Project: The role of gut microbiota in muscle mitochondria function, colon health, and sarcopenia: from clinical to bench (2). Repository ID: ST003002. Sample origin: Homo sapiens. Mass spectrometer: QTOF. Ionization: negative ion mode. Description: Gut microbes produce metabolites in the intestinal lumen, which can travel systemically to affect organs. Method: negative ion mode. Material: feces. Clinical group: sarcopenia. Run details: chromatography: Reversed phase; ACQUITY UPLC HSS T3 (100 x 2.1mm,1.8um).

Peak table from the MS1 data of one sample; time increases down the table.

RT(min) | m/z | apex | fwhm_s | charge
2.96 | 214.880 | 3.3e2 | 3 | -
2.97 | 207.066 | 5.3e2 | 2 | -
2.97 | 981.016 | 4.3e2 | 217 | -
2.97 | 171.066 | 3.9e2 | 3 | -
2.97 | 157.863 | 3.0e2 | 8 | -
2.98 | 227.904 | 2.8e2 | 4 | -
2.98 | 514.892 | 2.7e2 | 6 | -
2.99 | 261.087 | 3.0e2 | 2 | -
3.00 | 167.071 | 4.8e2 | 3 | -
3.00 | 243.171 | 6.1e2 | 2 | -
3.00 | 172.991 | 4.1e2 | 3 | -
3.00 | 130.944 | 2.8e2 | 5 | -
3.01 | 307.085 | 6.0e2 | 6 | -
3.01 | 186.856 | 4.7e2 | 9 | -
3.01 | 220.847 | 3.1e2 | 6 | -
3.02 | 383.096 | 4.2e2 | 2 | -
3.02 | 119.037 | 2.9e2 | 4 | -
3.03 | 267.087 | 4.0e2 | 2 | -
3.03 | 139.873 | 2.2e2 | 4 | -
3.04 | 241.041 | 9.8e2 | 3 | -
3.04 | 160.041 | 8.7e2 | 3 | -
3.04 | 265.085 | 7.5e2 | 3 | -
3.04 | 82.071 | 6.3e2 | 3 | -
3.04 | 367.170 | 6.2e2 | 2 | -
3.04 | 347.918 | 5.8e2 | 2 | -
3.04 | 389.153 | 5.2e2 | 2 | -
3.04 | 341.071 | 4.7e2 | 3 | -
3.04 | 325.957 | 4.2e2 | 2 | -
3.04 | 347.020 | 4.1e2 | 2 | -
3.04 | 317.027 | 3.6e2 | 2 | -
3.04 | 298.030 | 2.9e2 | 2 | -
3.05 | 344.045 | 4.2e2 | 2 | -
3.05 | 255.124 | 4.3e2 | 3 | -
3.06 | 339.876 | 7.4e2 | 3 | -
3.06 | 166.833 | 3.6e2 | 4 | -
3.07 | 343.888 | 9.4e2 | 3 | -
3.07 | 341.891 | 8.8e2 | 2 | -
3.07 | 363.119 | 8.7e2 | 3 | -
3.07 | 165.056 | 8.4e2 | 3 | -
3.07 | 137.061 | 7.3e2 | 3 | -
3.07 | 341.873 | 6.9e2 | 2 | -
3.07 | 97.960 | 3.6e2 | 12 | -
3.08 | 169.048 | 6.1e2 | 2 | -
3.08 | 249.883 | 3.3e2 | 3 | -
3.09 | 121.029 | 9.2e2 | 7 | -
3.09 | 245.035 | 8.2e2 | 3 | -
3.09 | 400.139 | 4.6e2 | 2 | -
3.09 | 248.009 | 4.1e2 | 2 | -
3.09 | 278.010 | 3.9e2 | 2 | -
3.10 | 289.071 | 5.9e2 | 2 | -
3.12 | 397.186 | 8.8e2 | 3 | -
3.12 | 315.876 | 5.1e2 | 2 | -
3.12 | 359.076 | 3.8e2 | 3 | -
3.12 | 233.893 | 3.0e2 | 2 | -
3.13 | 189.858 | 4.0e2 | 4 | -
3.14 | 269.913 | 4.5e2 | 26 | -
3.15 | 119.037 | 3.2e2 | 3 | -
3.15 | 255.087 | 3.9e2 | 2 | -
3.16 | 167.909 | 3.6e2 | 4 | -
3.17 | 210.900 | 4.3e2 | 10 | -
3.17 | 291.988 | 3.7e2 | 21 | -
3.18 | 229.098 | 8.0e2 | 3 | -
3.18 | 400.140 | 3.9e2 | 3 | -
3.18 | 261.134 | 3.2e2 | 3 | -
3.18 | 166.866 | 3.1e2 | 4 | -
3.19 | 516.212 | 5.7e2 | 2 | -
3.19 | 283.081 | 4.8e2 | 2 | -
3.19 | 700.315 | 3.4e2 | 2 | -
3.20 | 220.062 | 5.5e2 | 6 | -
3.20 | 181.839 | 4.5e2 | 65 | -
3.20 | 363.941 | 2.9e2 | 10 | -
3.21 | 209.082 | 5.3e2 | 2 | -
3.22 | 220.847 | 4.2e2 | 16 | -
3.22 | 268.953 | 2.8e2 | 3 | -
3.23 | 281.042 | 3.9e2 | 3 | -
3.24 | 254.103 | 6.7e2 | 3 | -
3.24 | 236.056 | 4.9e2 | 2 | -
3.24 | 301.166 | 4.2e2 | 4 | -
3.24 | 215.093 | 3.3e2 | 5 | -
3.24 | 343.129 | 8.7e2 | 3 | -
3.24 | 367.173 | 8.3e2 | 2 | -
3.24 | 428.075 | 6.6e2 | 2 | -
3.24 | 216.909 | 2.3e2 | 6 | -
3.25 | 370.147 | 8.0e2 | 3 | -
3.25 | 225.113 | 5.7e2 | 4 | -
3.25 | 383.141 | 5.6e2 | 2 | -
3.26 | 333.134 | 9.2e2 | 2 | -
3.26 | 253.108 | 4.5e2 | 3 | -
3.27 | 369.028 | 7.3e2 | 5 | -
3.27 | 167.035 | 6.0e2 | 3 | -
3.27 | 145.862 | 4.6e2 | 22 | -
3.28 | 371.043 | 6.2e2 | 4 | -
3.28 | 203.093 | 3.9e2 | 2 | -
3.28 | 194.956 | 3.8e2 | 4 | -
3.28 | 189.858 | 3.7e2 | 23 | -
3.29 | 319.082 | 8.5e2 | 3 | -
3.29 | 227.129 | 6.9e2 | 6 | -
3.29 | 137.061 | 8.7e2 | 4 | -
3.29 | 135.045 | 5.2e2 | 3 | -
3.30 | 184.884 | 4.8e2 | 22 | -
